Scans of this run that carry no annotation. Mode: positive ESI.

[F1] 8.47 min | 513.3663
strong (>30%): 107.083 185.138 186.136 214.158 217.106 229.217 231.254 257.250 272.188 291.224 387.263 396.700 449.316 511.388

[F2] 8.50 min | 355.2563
strong (>30%): 331.297 355.255
medium (5-30%): 175.058 175.190 184.005 243.770 294.281 297.890 309.275 313.288 315.307 330.285 332.147 353.301

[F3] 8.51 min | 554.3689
strong (>30%): 524.362 550.833 554.371
medium (5-30%): 254.142 297.049 299.362 339.279 345.167 355.260 415.266 502.549 536.570 551.311 552.499

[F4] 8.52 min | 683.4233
strong (>30%): 683.423
medium (5-30%): 145.095 203.144 293.278 343.132 371.175 507.599 528.843 549.248 615.514 652.392 680.445 681.443 681.532

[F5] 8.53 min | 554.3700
strong (>30%): 524.854 550.838 554.366
medium (5-30%): 280.262 329.244 420.886 451.335 524.353 537.552 551.333 551.826 552.275 552.399 552.462

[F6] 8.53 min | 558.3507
strong (>30%): 524.356 524.859 525.361
medium (5-30%): 105.076 157.100 217.209 226.958 235.129 254.180 423.241 492.235 535.335 554.876 555.849

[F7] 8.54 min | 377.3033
strong (>30%): 377.301
medium (5-30%): 186.815 213.180 242.914 261.184 300.093 313.144 337.303 366.798 375.134 375.224 375.263 375.292

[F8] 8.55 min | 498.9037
strong (>30%): 222.994 226.954 362.926 497.365
medium (5-30%): 158.964 184.883 227.951 244.168 294.941 414.115 462.285 466.828 467.791 475.372

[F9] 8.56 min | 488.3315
strong (>30%): 488.333
medium (5-30%): 263.017 270.241 283.973 294.930 327.747 352.912 355.259 429.319 447.412 449.401 485.392 486.406 486.796

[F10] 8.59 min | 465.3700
strong (>30%): 463.349 465.367
medium (5-30%): 110.997 182.090 279.976 281.236 357.417 363.178 395.334 397.216 400.651 411.758 463.291 463.775

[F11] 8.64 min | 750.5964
strong (>30%): 413.265 414.265
medium (5-30%): 226.953 235.138 360.333 620.035 663.435 663.753 684.083 686.741 707.598 708.096 728.471 748.530

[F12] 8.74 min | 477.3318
strong (>30%): 128.846 169.077 226.955 343.121 344.923 370.746 381.768 409.193 475.346 477.330
medium (5-30%): 142.948 207.130 408.279 475.294

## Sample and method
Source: Homo sapiens
Instrument: maXis
Preparation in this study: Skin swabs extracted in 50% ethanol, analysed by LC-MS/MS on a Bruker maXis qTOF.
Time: day 6
Material: facial skin swab
Dataset: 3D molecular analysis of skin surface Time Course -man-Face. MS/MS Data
